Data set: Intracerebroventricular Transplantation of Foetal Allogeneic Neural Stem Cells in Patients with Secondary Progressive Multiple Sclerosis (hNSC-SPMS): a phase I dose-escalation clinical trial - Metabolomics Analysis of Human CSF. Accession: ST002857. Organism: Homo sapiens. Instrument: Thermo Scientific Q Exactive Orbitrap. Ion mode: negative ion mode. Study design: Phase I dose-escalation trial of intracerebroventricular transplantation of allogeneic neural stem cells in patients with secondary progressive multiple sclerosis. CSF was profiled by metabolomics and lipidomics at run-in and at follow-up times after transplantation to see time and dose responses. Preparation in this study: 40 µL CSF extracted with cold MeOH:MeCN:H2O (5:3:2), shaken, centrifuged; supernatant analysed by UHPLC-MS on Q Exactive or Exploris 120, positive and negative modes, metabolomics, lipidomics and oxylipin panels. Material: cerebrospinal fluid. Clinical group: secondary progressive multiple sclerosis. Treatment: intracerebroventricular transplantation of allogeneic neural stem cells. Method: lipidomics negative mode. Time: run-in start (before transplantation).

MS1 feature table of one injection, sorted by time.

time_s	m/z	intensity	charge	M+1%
104	169.086	1.3e4	-	-
104	193.109	1.2e4	-	-
104	511.234	1.0e4	-	-
104	239.201	1.0e4	-	-
104	187.097	1.1e4	-	-
104	267.144	9.5e3	-	-
105	525.250	5.7e4	-	-
105	272.151	1.6e4	-	-
105	322.178	1.1e4	-	-
105	655.160	9.3e3	-	-
106	395.244	5.3e4	1	26
106	274.157	1.2e4	-	-
106	183.138	1.2e4	-	-
106	315.022	1.1e4	-	-
106	397.226	1.1e4	-	-
106	289.167	1.0e4	-	-
106	200.082	9.4e3	-	-
106	218.130	9.2e3	-	-
106	160.097	8.8e3	-	-
106	178.858	8.8e3	-	-
106	225.149	8.6e3	-	-
106	223.376	4.0e4	-	-
106	270.252	1.3e4	-	-
106	581.140	1.1e4	-	-
106	140.082	9.7e3	-	-
106	312.496	9.5e3	-	-
106	228.966	9.4e3	-	-
106	214.108	8.9e3	-	-
106	296.509	8.8e3	-	-
107	239.446	4.0e4	-	-
107	222.684	1.6e4	-	-
107	238.145	1.3e4	-	-
107	254.151	1.2e4	-	-
107	701.333	1.0e4	-	-
107	329.074	1.0e4	-	-
107	156.980	1.0e4	-	-
107	375.182	8.7e3	-	-
107	286.064	7.0e4	1	18
107	287.062	5.4e4	-	-
107	168.019	3.0e4	-	-
107	177.078	1.7e4	-	-
107	303.075	1.3e4	-	-
107	129.054	1.2e4	-	-
107	209.030	8.1e4	-	-
107	583.257	1.5e4	-	-
107	195.014	1.3e4	-	-
107	281.187	1.2e4	-	-
107	277.156	1.2e4	-	-
107	400.945	1.1e4	-	-
108	381.072	2.8e4	-	-
108	243.060	1.1e4	-	-
108	227.029	9.8e3	-	-
108	244.155	9.8e3	-	-
108	270.155	9.0e3	-	-
108	278.188	8.2e3	-	-
108	226.156	7.2e3	-	-
108	243.197	1.1e4	-	-
108	243.135	8.4e3	-	-
109	179.118	9.5e3	-	-
109	225.149	9.3e3	-	-
109	377.004	1.1e5	1	20
109	169.016	1.2e4	-	-
109	145.076	9.1e3	-	-
109	146.024	8.8e3	-	-
109	431.124	7.2e3	-	-
110	503.031	1.0e4	-	-
110	254.998	9.1e3	-	-
110	304.965	1.8e4	-	-
110	195.077	1.1e4	-	-
110	158.126	8.4e3	-	-
110	159.055	8.4e3	-	-
110	142.019	7.5e3	-	-
110	234.096	1.4e4	-	-
110	240.161	1.1e4	-	-
111	238.671	2.2e4	-	-
111	308.197	1.0e4	-	-
111	445.200	1.0e4	-	-
111	217.039	1.2e4	-	-
111	306.183	7.3e3	-	-
112	333.139	2.5e4	-	-
112	250.145	1.5e4	-	-
112	313.177	1.2e4	-	-
112	672.100	1.1e4	-	-
112	185.081	1.1e4	-	-
112	322.178	9.9e3	-	-
112	235.995	8.7e3	-	-
112	144.056	8.3e3	-	-
112	287.152	8.3e3	-	-
112	168.113	7.9e3	-	-
112	327.181	1.5e4	-	-
112	524.136	1.3e4	-	-
112	359.012	1.1e4	-	-
112	264.172	9.6e3	-	-
112	567.296	9.5e3	-	-
112	288.182	1.3e4	-	-
112	305.216	1.2e4	-	-
112	227.108	1.1e4	-	-
112	244.155	1.0e4	-	-
112	169.061	1.0e4	-	-
113	201.061	2.1e4	-	-
